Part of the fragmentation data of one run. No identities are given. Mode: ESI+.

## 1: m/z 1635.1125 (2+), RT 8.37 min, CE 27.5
| m/z | rel. int. |
|---|---|
| 441.241 | 17 |
| 513.239 | 28 |
| 623.505 | 102 |
| 624.508 | 51 |
| 645.488 | 999 |
| 646.491 | 540 |
| 647.497 | 17 |
| 769.480 | 581 |
| 770.340 | 11 |
| 770.483 | 328 |
| 770.628 | 10 |
| 771.489 | 14 |
| 828.554 | 485 |
| 829.557 | 326 |
| 830.562 | 12 |

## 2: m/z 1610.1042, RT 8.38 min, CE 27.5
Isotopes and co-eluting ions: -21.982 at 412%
| m/z | rel. int. |
|---|---|
| 131.653 | 36 |
| 138.256 | 42 |
| 146.982 | 281 |
| 159.661 | 36 |
| 184.074 | 268 |
| 198.090 | 84 |
| 204.016 | 53 |
| 207.597 | 47 |
| 299.922 | 49 |
| 337.536 | 58 |
| 595.475 | 160 |
| 621.488 | 337 |
| 623.508 | 102 |
| 645.487 | 999 |
| 646.493 | 217 |
| 751.946 | 66 |
| 769.478 | 340 |
| 804.565 | 80 |
| 828.554 | 218 |
| 995.395 | 84 |
| 1114.586 | 70 |

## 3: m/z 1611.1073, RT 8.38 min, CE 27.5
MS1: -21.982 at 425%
| m/z | rel. int. |
|---|---|
| 125.000 | 27 |
| 146.982 | 31 |
| 184.074 | 999 |
| 198.090 | 19 |
| 621.488 | 15 |
| 622.493 | 11 |
| 645.488 | 60 |
| 646.489 | 32 |
| 769.488 | 21 |
| 770.485 | 15 |
| 806.572 | 48 |
| 828.559 | 12 |
| 829.559 | 11 |

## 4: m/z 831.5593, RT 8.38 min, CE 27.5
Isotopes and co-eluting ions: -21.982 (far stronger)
| m/z | rel. int. |
|---|---|
| 60.894 | 29 |
| 61.049 | 30 |
| 72.055 | 40 |
| 81.070 | 38 |
| 86.097 | 312 |
| 87.100 | 64 |
| 89.059 | 45 |
| 91.952 | 151 |
| 146.982 | 589 |
| 147.985 | 80 |
| 148.987 | 69 |
| 184.074 | 999 |
| 185.078 | 96 |
| 252.927 | 34 |
| 613.658 | 40 |
| 626.517 | 74 |
| 646.493 | 113 |
| 647.495 | 146 |
| 648.499 | 532 |
| 772.493 | 92 |

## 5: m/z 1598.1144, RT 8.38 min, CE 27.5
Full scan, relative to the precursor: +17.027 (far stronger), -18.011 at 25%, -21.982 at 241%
| m/z | rel. int. |
|---|---|
| 125.472 | 62 |
| 146.982 | 121 |
| 148.381 | 67 |
| 184.074 | 999 |
| 285.632 | 96 |
| 609.482 | 132 |
| 645.490 | 418 |
| 769.480 | 149 |

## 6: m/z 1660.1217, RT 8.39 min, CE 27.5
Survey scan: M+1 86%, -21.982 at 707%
| m/z | rel. int. |
|---|---|
| 132.718 | 102 |
| 146.982 | 246 |
| 181.690 | 114 |
| 184.074 | 205 |
| 209.117 | 111 |
| 234.637 | 122 |
| 255.070 | 130 |
| 485.138 | 184 |
| 488.953 | 151 |
| 645.491 | 999 |
| 646.491 | 202 |
| 671.502 | 846 |
| 694.998 | 187 |
| 769.485 | 236 |
| 795.493 | 312 |
| 812.111 | 172 |
| 854.576 | 255 |
| 1080.410 | 180 |

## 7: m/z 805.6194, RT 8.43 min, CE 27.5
| m/z | rel. int. |
|---|---|
| 86.097 | 42 |
| 91.952 | 56 |
| 125.000 | 11 |
| 184.074 | 999 |

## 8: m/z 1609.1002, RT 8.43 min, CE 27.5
| m/z | rel. int. |
|---|---|
| 114.179 | 104 |
| 164.578 | 133 |
| 170.757 | 135 |
| 184.074 | 999 |
| 454.614 | 221 |
| 635.916 | 182 |
| 645.490 | 294 |
| 769.493 | 210 |
| 930.455 | 195 |
| 1369.309 | 240 |
| 1429.411 | 272 |

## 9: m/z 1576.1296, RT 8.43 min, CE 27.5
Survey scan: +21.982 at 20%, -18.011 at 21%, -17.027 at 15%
| m/z | rel. int. |
|---|---|
| 125.000 | 30 |
| 184.074 | 999 |
| 185.078 | 62 |
| 198.089 | 17 |
| 626.126 | 12 |
| 800.901 | 14 |
| 806.585 | 17 |
| 1184.258 | 13 |
| 1361.554 | 14 |
| 1463.494 | 17 |

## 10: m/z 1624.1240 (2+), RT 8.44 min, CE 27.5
| m/z | rel. int. |
|---|---|
| 247.162 | 30 |
| 278.391 | 27 |
| 478.333 | 117 |
| 550.328 | 196 |
| 551.335 | 51 |
| 623.508 | 131 |
| 645.488 | 999 |
| 645.590 | 59 |
| 646.492 | 375 |
| 647.498 | 112 |
| 769.479 | 588 |
| 770.481 | 252 |
| 771.483 | 59 |
| 806.575 | 263 |
| 807.573 | 126 |
| 820.570 | 63 |
| 828.555 | 574 |
| 829.555 | 325 |
| 830.567 | 58 |
| 870.598 | 50 |
| 1123.898 | 36 |
| 1220.836 | 51 |
| 1284.893 | 40 |
| 1624.126 | 65 |
| 1957.409 | 51 |
| 2277.313 | 50 |
| 2836.796 | 43 |

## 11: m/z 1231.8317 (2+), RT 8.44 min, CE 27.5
| m/z | rel. int. |
|---|---|
| 182.922 | 19 |
| 194.773 | 16 |
| 229.405 | 19 |
| 241.658 | 22 |
| 267.756 | 23 |
| 318.300 | 18 |
| 448.952 | 22 |
| 623.503 | 94 |
| 624.509 | 26 |
| 645.488 | 999 |
| 646.491 | 324 |
| 769.481 | 407 |
| 770.488 | 159 |
| 828.553 | 292 |
| 829.561 | 92 |
| 986.641 | 25 |
| 1730.773 | 27 |
| 1956.599 | 30 |
| 2428.329 | 33 |

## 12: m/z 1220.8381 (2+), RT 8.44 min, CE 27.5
| m/z | rel. int. |
|---|---|
| 184.074 | 999 |
| 212.027 | 69 |
| 256.184 | 90 |
| 273.818 | 94 |
| 288.745 | 77 |
| 312.918 | 85 |
| 464.356 | 88 |
| 623.506 | 114 |
| 645.484 | 551 |
| 646.491 | 207 |
| 720.191 | 115 |
| 769.486 | 242 |
| 828.559 | 158 |
| 932.535 | 104 |
| 1086.394 | 117 |
| 1812.362 | 129 |

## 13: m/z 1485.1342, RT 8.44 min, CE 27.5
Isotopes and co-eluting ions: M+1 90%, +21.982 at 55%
| m/z | rel. int. |
|---|---|
| 125.000 | 28 |
| 144.104 | 18 |
| 184.074 | 999 |
| 226.925 | 20 |
| 242.931 | 21 |
| 246.016 | 20 |
| 625.196 | 20 |
| 918.744 | 26 |

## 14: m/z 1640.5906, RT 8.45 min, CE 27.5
| m/z | rel. int. |
|---|---|
| 125.000 | 35 |
| 184.074 | 999 |
| 185.077 | 110 |
| 186.078 | 18 |
| 198.090 | 18 |
| 807.589 | 11 |

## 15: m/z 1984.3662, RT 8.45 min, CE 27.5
| m/z | rel. int. |
|---|---|
| 139.988 | 55 |
| 172.377 | 62 |
| 184.074 | 999 |
| 198.089 | 148 |
| 200.442 | 60 |
| 272.602 | 69 |
| 277.070 | 93 |
| 304.553 | 78 |
| 478.332 | 157 |
| 550.333 | 141 |
| 645.487 | 99 |
| 1902.320 | 106 |
| 1949.812 | 121 |

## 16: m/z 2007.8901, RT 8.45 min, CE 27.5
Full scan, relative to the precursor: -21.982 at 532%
| m/z | rel. int. |
|---|---|
| 141.560 | 241 |
| 170.050 | 216 |
| 183.279 | 278 |
| 184.074 | 999 |
| 352.971 | 374 |
| 366.701 | 298 |
| 388.145 | 351 |
| 449.973 | 359 |
| 469.926 | 375 |
| 645.489 | 942 |
| 646.494 | 628 |
| 769.485 | 571 |
| 828.560 | 474 |
| 1440.345 | 521 |
| 1527.664 | 407 |

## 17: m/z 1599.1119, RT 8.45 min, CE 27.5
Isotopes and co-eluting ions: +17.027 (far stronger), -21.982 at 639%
| m/z | rel. int. |
|---|---|
| 137.001 | 91 |
| 146.982 | 344 |
| 149.154 | 92 |
| 149.999 | 80 |
| 184.074 | 999 |
| 219.583 | 101 |
| 230.426 | 100 |
| 297.282 | 117 |
| 336.049 | 132 |
| 345.934 | 109 |
| 352.540 | 133 |
| 473.657 | 136 |
| 645.488 | 597 |
| 647.488 | 168 |
| 666.486 | 158 |
| 769.488 | 196 |

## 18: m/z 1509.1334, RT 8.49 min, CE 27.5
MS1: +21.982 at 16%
| m/z | rel. int. |
|---|---|
| 104.107 | 10 |
| 125.000 | 30 |
| 184.074 | 999 |
| 198.089 | 11 |
| 806.570 | 16 |

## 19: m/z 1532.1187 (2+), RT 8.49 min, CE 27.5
| m/z | rel. int. |
|---|---|
| 266.774 | 15 |
| 285.634 | 15 |
| 379.431 | 17 |
| 398.310 | 16 |
| 415.858 | 15 |
| 496.002 | 16 |
| 520.508 | 26 |
| 542.407 | 23 |
| 542.493 | 856 |
| 542.578 | 16 |
| 543.496 | 327 |
| 623.503 | 56 |
| 624.513 | 31 |
| 645.488 | 580 |
| 646.491 | 376 |
| 657.477 | 18 |
| 666.485 | 999 |
| 667.489 | 614 |
| 668.498 | 20 |
| 725.560 | 564 |
| 726.562 | 370 |
| 769.480 | 410 |
| 770.486 | 257 |
| 828.553 | 382 |
| 829.558 | 255 |
| 956.876 | 19 |
| 1465.078 | 21 |
| 1468.805 | 20 |

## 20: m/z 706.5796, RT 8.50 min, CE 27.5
| m/z | rel. int. |
|---|---|
| 86.097 | 34 |
| 125.000 | 11 |
| 184.074 | 999 |
| 185.078 | 18 |
| 186.079 | 13 |

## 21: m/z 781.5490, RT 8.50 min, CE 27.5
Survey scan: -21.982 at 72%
| m/z | rel. int. |
|---|---|
| 86.097 | 62 |
| 91.948 | 10 |
| 91.953 | 32 |
| 104.108 | 12 |
| 125.000 | 19 |
| 184.074 | 999 |
| 185.077 | 138 |
| 212.106 | 134 |

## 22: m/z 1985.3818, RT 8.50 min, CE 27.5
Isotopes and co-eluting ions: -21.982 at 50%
| m/z | rel. int. |
|---|---|
| 146.982 | 181 |
| 156.325 | 80 |
| 184.074 | 528 |
| 198.089 | 113 |
| 200.768 | 79 |
| 246.815 | 95 |
| 270.071 | 91 |
| 310.112 | 88 |
| 528.872 | 117 |
| 542.494 | 444 |
| 623.512 | 165 |
| 645.487 | 999 |
| 666.487 | 291 |
| 725.558 | 258 |
| 769.477 | 490 |
| 828.555 | 465 |
| 1566.032 | 155 |

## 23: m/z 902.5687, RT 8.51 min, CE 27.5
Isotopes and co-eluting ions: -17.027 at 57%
| m/z | rel. int. |
|---|---|
| 89.060 | 270 |
| 91.949 | 999 |
| 91.956 | 290 |
| 118.850 | 165 |
| 309.279 | 303 |
| 429.178 | 179 |
| 476.320 | 198 |
| 868.521 | 176 |

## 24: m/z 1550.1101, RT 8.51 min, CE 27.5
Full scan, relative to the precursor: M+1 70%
| m/z | rel. int. |
|---|---|
| 113.367 | 24 |
| 146.982 | 37 |
| 148.593 | 32 |
| 158.631 | 44 |
| 184.074 | 999 |
| 192.034 | 40 |
| 200.148 | 45 |
| 532.613 | 50 |
| 543.508 | 50 |
| 666.490 | 65 |
| 738.364 | 51 |
| 863.691 | 59 |

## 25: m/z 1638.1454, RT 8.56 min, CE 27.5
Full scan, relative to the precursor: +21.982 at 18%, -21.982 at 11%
| m/z | rel. int. |
|---|---|
| 125.000 | 33 |
| 184.074 | 999 |
| 185.077 | 48 |
| 198.090 | 17 |
| 806.570 | 11 |

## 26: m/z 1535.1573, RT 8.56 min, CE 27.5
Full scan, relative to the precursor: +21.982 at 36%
| m/z | rel. int. |
|---|---|
| 125.000 | 38 |
| 146.982 | 59 |
| 184.074 | 999 |
| 198.090 | 18 |
| 542.492 | 11 |
| 545.456 | 19 |
| 546.457 | 12 |
| 645.488 | 44 |
| 646.493 | 36 |
| 667.488 | 11 |
| 669.446 | 15 |
| 670.449 | 11 |
| 769.482 | 21 |
| 770.477 | 14 |
| 832.579 | 12 |

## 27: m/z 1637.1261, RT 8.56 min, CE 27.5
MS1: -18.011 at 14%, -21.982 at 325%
| m/z | rel. int. |
|---|---|
| 146.982 | 299 |
| 184.074 | 999 |
| 198.089 | 115 |
| 504.074 | 33 |
| 507.117 | 54 |
| 513.242 | 39 |
| 542.496 | 39 |
| 550.328 | 40 |
| 621.489 | 102 |
| 622.494 | 72 |
| 623.509 | 64 |
| 624.510 | 61 |
| 625.510 | 49 |
| 645.489 | 594 |
| 646.491 | 531 |
| 647.496 | 337 |
| 648.507 | 75 |
| 671.507 | 133 |
| 672.512 | 79 |
| 769.487 | 180 |
| 770.481 | 183 |
| 771.494 | 140 |
| 794.175 | 41 |
| 795.494 | 47 |
| 809.882 | 41 |
| 828.545 | 71 |
| 829.561 | 137 |
| 830.565 | 74 |

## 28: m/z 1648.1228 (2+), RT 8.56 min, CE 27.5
| m/z | rel. int. |
|---|---|
| 226.141 | 33 |
| 232.004 | 33 |
| 249.248 | 32 |
| 302.181 | 39 |
| 438.865 | 49 |
| 577.568 | 61 |
| 600.783 | 49 |
| 623.510 | 84 |
| 645.488 | 999 |
| 646.490 | 345 |
| 647.497 | 71 |
| 671.504 | 311 |
| 672.508 | 120 |
| 769.479 | 572 |
| 770.487 | 191 |
| 795.496 | 185 |
| 796.498 | 89 |
| 828.552 | 473 |
| 829.560 | 237 |
| 854.571 | 194 |
| 1224.698 | 50 |
| 1247.945 | 53 |
| 1913.369 | 59 |
| 2179.859 | 59 |

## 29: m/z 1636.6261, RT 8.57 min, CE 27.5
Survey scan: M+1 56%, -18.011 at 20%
| m/z | rel. int. |
|---|---|
| 146.982 | 429 |
| 147.985 | 27 |
| 184.074 | 558 |
| 198.089 | 109 |
| 199.091 | 30 |
| 210.356 | 23 |
| 269.343 | 28 |
| 294.306 | 24 |
| 363.011 | 29 |
| 421.677 | 31 |
| 550.332 | 61 |
| 621.492 | 91 |
| 623.505 | 84 |
| 624.513 | 104 |
| 625.513 | 40 |
| 645.487 | 899 |
| 646.491 | 999 |
| 647.496 | 431 |
| 670.320 | 34 |
| 671.503 | 166 |
| 769.483 | 306 |
| 770.487 | 320 |
| 771.490 | 188 |
| 795.500 | 63 |
| 828.561 | 152 |
| 829.553 | 184 |
| 830.566 | 109 |
| 1469.935 | 43 |

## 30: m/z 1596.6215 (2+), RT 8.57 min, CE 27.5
| m/z | rel. int. |
|---|---|
| 350.741 | 93 |
| 542.492 | 656 |
| 543.499 | 265 |
| 645.491 | 999 |
| 646.492 | 370 |
| 666.487 | 820 |
| 667.494 | 374 |
| 671.502 | 539 |
| 672.510 | 200 |
| 690.294 | 121 |
| 701.559 | 175 |
| 725.561 | 492 |
| 726.569 | 280 |
| 769.479 | 597 |
| 770.481 | 407 |
| 795.494 | 481 |
| 796.507 | 234 |
| 828.558 | 628 |
| 829.561 | 375 |
| 854.572 | 363 |
| 855.577 | 206 |
| 1377.360 | 106 |
| 2508.696 | 137 |

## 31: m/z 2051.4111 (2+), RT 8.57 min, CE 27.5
| m/z | rel. int. |
|---|---|
| 384.996 | 65 |
| 468.131 | 81 |
| 508.418 | 74 |
| 645.486 | 999 |
| 646.490 | 486 |
| 647.494 | 120 |
| 671.503 | 457 |
| 672.508 | 181 |
| 701.560 | 159 |
| 769.480 | 719 |
| 770.489 | 384 |
| 795.500 | 255 |
| 796.511 | 105 |
| 828.557 | 779 |
| 829.559 | 414 |
| 854.577 | 182 |
| 855.576 | 123 |
| 916.532 | 80 |
| 2181.889 | 104 |

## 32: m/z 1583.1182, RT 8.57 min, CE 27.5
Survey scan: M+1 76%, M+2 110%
| m/z | rel. int. |
|---|---|
| 129.233 | 72 |
| 137.881 | 56 |
| 146.983 | 258 |
| 152.542 | 66 |
| 156.211 | 66 |
| 163.784 | 64 |
| 178.624 | 70 |
| 184.074 | 834 |
| 185.078 | 110 |
| 191.781 | 70 |
| 198.090 | 130 |
| 209.334 | 86 |
| 376.095 | 94 |
| 542.491 | 487 |
| 556.677 | 96 |
| 577.568 | 142 |
| 633.095 | 106 |
| 645.483 | 999 |
| 646.493 | 287 |
| 666.489 | 303 |
| 671.506 | 207 |
| 739.908 | 111 |
| 769.483 | 287 |
| 828.566 | 284 |

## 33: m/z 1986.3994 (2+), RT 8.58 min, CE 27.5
| m/z | rel. int. |
|---|---|
| 311.997 | 137 |
| 321.974 | 123 |
| 366.528 | 138 |
| 542.494 | 519 |
| 577.565 | 164 |
| 645.487 | 999 |
| 646.484 | 301 |
| 666.489 | 447 |
| 671.500 | 239 |
| 701.564 | 207 |
| 725.561 | 358 |
| 726.568 | 265 |
| 769.485 | 724 |
| 828.557 | 830 |
| 829.559 | 192 |
| 897.770 | 195 |
| 1307.150 | 220 |
| 1876.521 | 212 |

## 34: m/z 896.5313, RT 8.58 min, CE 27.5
| m/z | rel. int. |
|---|---|
| 86.097 | 275 |
| 91.949 | 113 |
| 91.955 | 94 |
| 109.102 | 44 |
| 146.982 | 527 |
| 287.288 | 39 |
| 306.090 | 36 |
| 309.279 | 48 |
| 365.206 | 37 |
| 623.499 | 85 |
| 645.488 | 999 |
| 769.481 | 305 |
| 828.545 | 124 |

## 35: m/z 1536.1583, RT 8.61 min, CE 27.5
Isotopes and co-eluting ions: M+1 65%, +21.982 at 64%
| m/z | rel. int. |
|---|---|
| 125.000 | 39 |
| 146.982 | 70 |
| 184.074 | 999 |
| 185.077 | 60 |
| 198.089 | 20 |
| 545.453 | 19 |
| 621.479 | 16 |
| 645.482 | 27 |
| 646.487 | 29 |
| 647.494 | 20 |
| 666.474 | 10 |
| 695.462 | 11 |
| 728.528 | 13 |
| 770.476 | 15 |
| 815.149 | 11 |
| 829.540 | 10 |

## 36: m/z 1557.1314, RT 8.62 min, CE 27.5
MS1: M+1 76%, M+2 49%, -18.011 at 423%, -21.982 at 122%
| m/z | rel. int. |
|---|---|
| 128.516 | 49 |
| 146.982 | 205 |
| 163.217 | 51 |
| 184.074 | 520 |
| 190.934 | 60 |
| 198.090 | 122 |
| 207.404 | 68 |
| 212.297 | 66 |
| 224.738 | 70 |
| 279.776 | 71 |
| 542.493 | 999 |
| 577.566 | 108 |
| 666.485 | 817 |
| 671.506 | 660 |
| 701.554 | 122 |
| 725.555 | 259 |
| 775.855 | 107 |
| 795.499 | 228 |
| 854.573 | 172 |

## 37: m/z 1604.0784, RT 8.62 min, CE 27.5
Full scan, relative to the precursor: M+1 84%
| m/z | rel. int. |
|---|---|
| 120.586 | 25 |
| 146.318 | 27 |
| 146.982 | 79 |
| 148.514 | 31 |
| 154.002 | 27 |
| 159.057 | 32 |
| 172.663 | 26 |
| 175.168 | 27 |
| 184.074 | 999 |
| 185.077 | 45 |
| 334.313 | 42 |
| 355.761 | 40 |
| 614.952 | 47 |
| 646.497 | 51 |
| 810.068 | 50 |
| 829.748 | 55 |
| 1011.935 | 50 |
| 1080.813 | 68 |
| 1104.870 | 47 |

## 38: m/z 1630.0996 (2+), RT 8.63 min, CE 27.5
| m/z | rel. int. |
|---|---|
| 241.792 | 411 |
| 257.988 | 429 |
| 266.962 | 500 |
| 577.562 | 601 |
| 582.266 | 608 |
| 645.492 | 988 |
| 666.493 | 643 |
| 671.503 | 999 |
| 769.477 | 714 |
| 828.555 | 631 |
| 829.564 | 817 |
| 832.590 | 794 |
| 854.579 | 719 |
| 1511.503 | 808 |
| 2358.038 | 737 |
| 2797.311 | 933 |
| 3009.968 | 856 |

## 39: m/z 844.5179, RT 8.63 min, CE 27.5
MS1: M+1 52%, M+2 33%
| m/z | rel. int. |
|---|---|
| 86.097 | 658 |
| 91.949 | 856 |
| 142.138 | 127 |
| 162.956 | 999 |
| 184.074 | 870 |
| 193.975 | 120 |
| 282.135 | 131 |
| 423.979 | 143 |
| 526.086 | 154 |
| 785.455 | 251 |

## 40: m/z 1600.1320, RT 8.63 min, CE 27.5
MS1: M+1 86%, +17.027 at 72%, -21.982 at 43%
| m/z | rel. int. |
|---|---|
| 135.535 | 26 |
| 146.982 | 155 |
| 184.074 | 999 |
| 185.079 | 62 |
| 247.026 | 36 |
| 332.084 | 49 |
| 572.309 | 44 |
| 577.572 | 61 |
| 645.487 | 100 |
| 658.454 | 51 |
| 671.508 | 52 |
| 957.107 | 57 |
| 957.723 | 54 |
| 1240.618 | 59 |
| 1293.581 | 50 |
| 1327.703 | 60 |
| 1481.048 | 62 |

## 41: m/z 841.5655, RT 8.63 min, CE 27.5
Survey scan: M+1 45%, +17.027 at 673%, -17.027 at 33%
| m/z | rel. int. |
|---|---|
| 91.948 | 999 |
| 91.955 | 844 |
| 96.037 | 197 |
| 161.085 | 227 |
| 309.281 | 245 |
| 732.312 | 240 |

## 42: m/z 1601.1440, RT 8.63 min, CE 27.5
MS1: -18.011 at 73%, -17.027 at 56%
| m/z | rel. int. |
|---|---|
| 114.574 | 41 |
| 118.606 | 38 |
| 121.097 | 43 |
| 146.982 | 159 |
| 184.074 | 999 |
| 185.076 | 59 |
| 186.044 | 52 |
| 257.977 | 60 |
| 294.545 | 64 |
| 577.566 | 170 |
| 645.490 | 183 |
| 646.487 | 104 |
| 701.560 | 137 |
| 769.496 | 113 |
| 828.559 | 126 |
| 1161.292 | 89 |

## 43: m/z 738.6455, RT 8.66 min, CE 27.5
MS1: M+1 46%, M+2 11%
| m/z | rel. int. |
|---|---|
| 86.097 | 39 |
| 91.953 | 16 |
| 104.107 | 12 |
| 125.000 | 12 |
| 184.074 | 999 |

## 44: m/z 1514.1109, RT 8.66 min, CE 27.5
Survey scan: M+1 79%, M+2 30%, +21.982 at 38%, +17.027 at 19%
| m/z | rel. int. |
|---|---|
| 125.000 | 24 |
| 146.982 | 21 |
| 182.113 | 10 |
| 184.074 | 999 |
| 185.077 | 38 |
| 198.090 | 19 |
| 252.113 | 10 |
| 472.615 | 12 |
| 577.570 | 12 |
| 732.558 | 11 |
| 782.568 | 16 |
| 874.559 | 12 |
| 1066.733 | 11 |

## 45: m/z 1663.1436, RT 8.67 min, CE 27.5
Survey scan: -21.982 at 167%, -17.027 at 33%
| m/z | rel. int. |
|---|---|
| 146.982 | 999 |
| 171.933 | 381 |
| 184.073 | 958 |
| 242.655 | 394 |
| 244.193 | 381 |
| 465.484 | 483 |
| 591.367 | 467 |
| 645.485 | 829 |
| 646.499 | 866 |
| 647.493 | 608 |
| 648.496 | 737 |
| 671.502 | 852 |
| 672.509 | 847 |
| 771.506 | 595 |
| 779.383 | 615 |
| 833.152 | 519 |
| 991.304 | 496 |
| 1075.743 | 532 |
| 1096.872 | 567 |
| 1101.212 | 637 |

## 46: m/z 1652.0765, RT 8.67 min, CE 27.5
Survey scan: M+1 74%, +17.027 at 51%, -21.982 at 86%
| m/z | rel. int. |
|---|---|
| 117.193 | 309 |
| 134.196 | 298 |
| 146.982 | 868 |
| 149.222 | 347 |
| 158.169 | 305 |
| 183.842 | 419 |
| 184.074 | 999 |
| 221.529 | 462 |
| 312.914 | 484 |
| 571.969 | 483 |
| 645.490 | 920 |
| 671.501 | 684 |
| 737.545 | 575 |
| 868.007 | 628 |
| 1461.736 | 571 |
| 1603.558 | 743 |

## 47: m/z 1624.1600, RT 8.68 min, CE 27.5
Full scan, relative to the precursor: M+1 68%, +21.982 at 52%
| m/z | rel. int. |
|---|---|
| 115.262 | 52 |
| 125.331 | 62 |
| 146.982 | 241 |
| 172.602 | 86 |
| 184.074 | 999 |
| 195.167 | 78 |
| 220.714 | 83 |
| 225.134 | 88 |
| 227.609 | 80 |
| 232.542 | 88 |
| 375.978 | 96 |
| 388.736 | 98 |
| 400.908 | 104 |
| 565.918 | 106 |
| 645.491 | 154 |
| 671.504 | 231 |
| 1400.430 | 175 |

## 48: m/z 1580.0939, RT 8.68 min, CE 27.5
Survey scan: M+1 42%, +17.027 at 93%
| m/z | rel. int. |
|---|---|
| 110.222 | 80 |
| 111.992 | 68 |
| 131.879 | 72 |
| 146.982 | 492 |
| 150.956 | 89 |
| 178.997 | 88 |
| 180.323 | 103 |
| 184.074 | 999 |
| 198.090 | 123 |
| 207.129 | 106 |
| 249.102 | 105 |
| 571.471 | 229 |
| 598.760 | 142 |
| 701.554 | 190 |
| 735.122 | 162 |
| 754.538 | 300 |
| 1036.966 | 150 |
| 1080.882 | 150 |
| 1374.985 | 205 |
| 1505.928 | 168 |

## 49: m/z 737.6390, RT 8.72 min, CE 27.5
| m/z | rel. int. |
|---|---|
| 86.097 | 39 |
| 91.953 | 12 |
| 125.000 | 15 |
| 184.074 | 999 |
| 185.077 | 21 |
| 186.079 | 28 |

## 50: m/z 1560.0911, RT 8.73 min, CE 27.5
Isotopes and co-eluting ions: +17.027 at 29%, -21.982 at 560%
| m/z | rel. int. |
|---|---|
| 129.309 | 87 |
| 146.982 | 637 |
| 166.255 | 101 |
| 184.074 | 625 |
| 213.010 | 115 |
| 248.060 | 128 |
| 256.129 | 147 |
| 338.066 | 161 |
| 349.871 | 150 |
| 366.036 | 156 |
| 621.491 | 536 |
| 623.782 | 181 |
| 645.489 | 999 |
| 695.470 | 207 |
| 745.481 | 344 |
| 754.541 | 321 |

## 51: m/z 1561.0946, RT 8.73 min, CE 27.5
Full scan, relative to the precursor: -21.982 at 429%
| m/z | rel. int. |
|---|---|
| 109.341 | 28 |
| 146.982 | 345 |
| 153.663 | 28 |
| 158.447 | 24 |
| 184.074 | 317 |
| 192.242 | 29 |
| 198.090 | 47 |
| 308.266 | 35 |
| 549.488 | 55 |
| 569.513 | 46 |
| 571.471 | 192 |
| 572.479 | 67 |
| 621.487 | 999 |
| 622.494 | 135 |
| 645.494 | 106 |
| 646.493 | 85 |
| 695.466 | 171 |
| 728.284 | 45 |
| 745.480 | 346 |
| 754.541 | 93 |
| 804.549 | 240 |
| 805.563 | 56 |
| 1503.488 | 54 |

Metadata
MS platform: Thermo Q Exactive Orbitrap
Run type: pooled QC
Run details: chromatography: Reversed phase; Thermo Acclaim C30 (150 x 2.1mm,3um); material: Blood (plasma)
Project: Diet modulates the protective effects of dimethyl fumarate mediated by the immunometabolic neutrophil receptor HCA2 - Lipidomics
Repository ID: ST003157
